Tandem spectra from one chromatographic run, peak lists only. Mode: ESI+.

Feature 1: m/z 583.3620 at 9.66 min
Peak m/z  rel. int.
===================
462.2684  6
481.3273  22
482.1602  100
525.2642  26
527.2300  19
538.2991  11
548.2672  7
565.4034  23
566.3592  7
575.0380  8

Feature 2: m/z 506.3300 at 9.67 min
Peak m/z  rel. int.
===================
353.1854  4
375.1617  4
376.1727  21
377.1756  28
432.2353  16
433.2380  48
461.2182  100
489.3006  32

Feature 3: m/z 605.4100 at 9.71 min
Peak m/z  rel. int.
===================
265.2187  5
546.3987  17
547.3723  100

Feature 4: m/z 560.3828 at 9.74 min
Peak m/z  rel. int.
===================
329.3465  13
419.4319  13
443.3493  14
461.3040  91
487.3456  31
488.2775  15
497.4252  25
515.2930  21
542.4874  66
543.3905  100

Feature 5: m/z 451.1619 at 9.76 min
Peak m/z  rel. int.
===================
387.2057  49
395.1283  100
406.2166  10
433.2069  48

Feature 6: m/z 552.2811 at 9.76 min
Peak m/z  rel. int.
===================
165.0300  9
231.0768  5
331.1284  60
339.0371  9
369.1798  5
377.0894  27
387.1909  58
395.0993  100
433.1510  46
451.1615  97

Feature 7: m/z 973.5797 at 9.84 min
Peak m/z  rel. int.
===================
319.1448  9
375.2197  38
431.3473  38
487.3123  100

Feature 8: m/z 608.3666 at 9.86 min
Peak m/z  rel. int.
===================
423.4117  24
463.3925  16
465.2021  18
510.4666  24
553.6188  38
563.5112  46
590.4366  83
591.3862  100
592.2556  14
599.7523  22

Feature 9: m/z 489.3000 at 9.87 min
Peak m/z  rel. int.
===================
320.1111  14
321.1140  11
375.1705  8
376.1732  59
377.1760  100
433.2384  15

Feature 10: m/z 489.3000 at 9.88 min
Peak m/z  rel. int.
===================
376.1508  7
377.1670  11
432.2477  29
433.2177  100
433.8940  5

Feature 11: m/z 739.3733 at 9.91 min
Peak m/z  rel. int.
===================
545.4834  42
554.5199  39
574.4226  38
641.6076  53
663.5184  26
679.3856  36
681.5038  29
710.0359  31
721.4684  100
722.3595  64

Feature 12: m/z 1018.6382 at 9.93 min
Peak m/z  rel. int.
===================
531.3731  84
532.3391  100
846.7891  30
874.9401  30
878.6288  81
879.2695  33
897.6793  29
924.4210  44
974.0988  41
1000.5048 43

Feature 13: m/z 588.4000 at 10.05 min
Peak m/z  rel. int.
===================
487.4049  26
488.3757  52
489.3752  65
525.2381  27
529.3334  27
530.5521  37
531.3009  35
543.4152  100
570.4512  48
571.4806  77

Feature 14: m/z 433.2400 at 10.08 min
Peak m/z  rel. int.
===================
98.9836   100
208.9516  18
210.9487  29
320.1107  6
320.9176  6
321.1135  9
376.1729  14
377.1761  41

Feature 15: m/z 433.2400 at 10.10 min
Peak m/z  rel. int.
===================
320.9309  19
322.8910  14
376.1723  29
377.1895  100
415.3810  5

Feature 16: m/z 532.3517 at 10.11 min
Peak m/z  rel. int.
===================
375.1699  100
431.2321  78
487.2942  27
532.3521  5

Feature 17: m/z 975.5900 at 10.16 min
Peak m/z  rel. int.
===================
263.0913  10
375.1295  62
376.1701  49
377.1797  15
431.2465  42
432.1373  58
433.3549  37
487.3632  54
488.3820  100
489.3020  59

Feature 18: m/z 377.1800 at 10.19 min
Peak m/z  rel. int.
===================
91.0535   5
119.0848  12
263.0449  21
264.0484  73
265.0506  100
284.2946  5
320.1108  30
321.1132  85
377.1768  18

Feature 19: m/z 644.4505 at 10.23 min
Peak m/z  rel. int.
===================
487.2909  25
563.1551  10
581.4474  10
585.4963  13
586.3320  7
599.7097  11
600.3580  100
601.4383  25
626.2494  14
627.4284  53

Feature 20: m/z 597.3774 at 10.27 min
Peak m/z  rel. int.
===================
311.2137  17
355.2169  31
425.4070  19
456.3415  21
509.5515  17
516.4913  16
537.2337  30
541.3433  41
579.3830  100
580.2994  42

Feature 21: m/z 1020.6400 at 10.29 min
Peak m/z  rel. int.
===================
453.4384  51
534.7688  50
617.6428  47
626.4659  57
900.3403  53
949.4304  51
955.4641  100
962.6509  57
983.3589  70
1002.6694 67

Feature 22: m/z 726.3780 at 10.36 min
Peak m/z  rel. int.
===================
364.3017  42
457.3339  36
531.4266  44
541.6750  35
601.4847  25
628.6821  73
663.6095  39
668.3710  43
681.4532  23
708.4038  100

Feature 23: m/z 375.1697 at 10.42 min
Peak m/z  rel. int.
===================
263.0450  100
319.1075  81
375.1698  19

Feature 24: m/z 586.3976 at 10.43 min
Peak m/z  rel. int.
===================
416.3174  4
431.3307  16
487.2646  100
523.3347  6
526.3395  14
541.3782  5
545.2531  13
568.5099  9
569.4393  28

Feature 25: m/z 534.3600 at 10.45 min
Peak m/z  rel. int.
===================
347.9197  9
375.1718  14
376.1733  84
377.1760  100
432.2354  42
433.2384  98
474.8675  26
488.2952  8
489.2999  45
492.8837  7

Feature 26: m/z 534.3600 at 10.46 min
Peak m/z  rel. int.
===================
432.2574  13
433.2541  20
488.3997  41
489.3153  100
489.9506  5

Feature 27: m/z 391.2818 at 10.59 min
Peak m/z  rel. int.
===================
113.0902  33
148.9578  99
166.9466  19
260.3127  4
261.1563  19
279.1049  100
373.3291  9

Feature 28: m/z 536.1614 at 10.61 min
Peak m/z  rel. int.
===================
149.0439  58
167.0542  13
221.0827  12
223.0620  11
281.0493  81
299.0598  100
341.0160  10
344.9741  24
359.0262  18
415.0339  48

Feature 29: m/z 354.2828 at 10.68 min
Peak m/z  rel. int.
===================
103.0303  100
175.0457  70
309.1608  6
336.3018  11
337.2249  41

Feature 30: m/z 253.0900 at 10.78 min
Peak m/z  rel. int.
===================
195.0433  21
197.1525  7
207.2636  11
210.9553  29
235.1887  100

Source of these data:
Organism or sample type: Mus musculus
Acquired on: LTQ Orbitrap Velos
Method: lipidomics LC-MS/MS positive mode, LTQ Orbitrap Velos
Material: lung
Time: 2 days
Treatment: mock infection (PBS)
Dataset: Mouse lung lipidome response to a wild type infectious clone of H7N9 Influenza virus and mutants
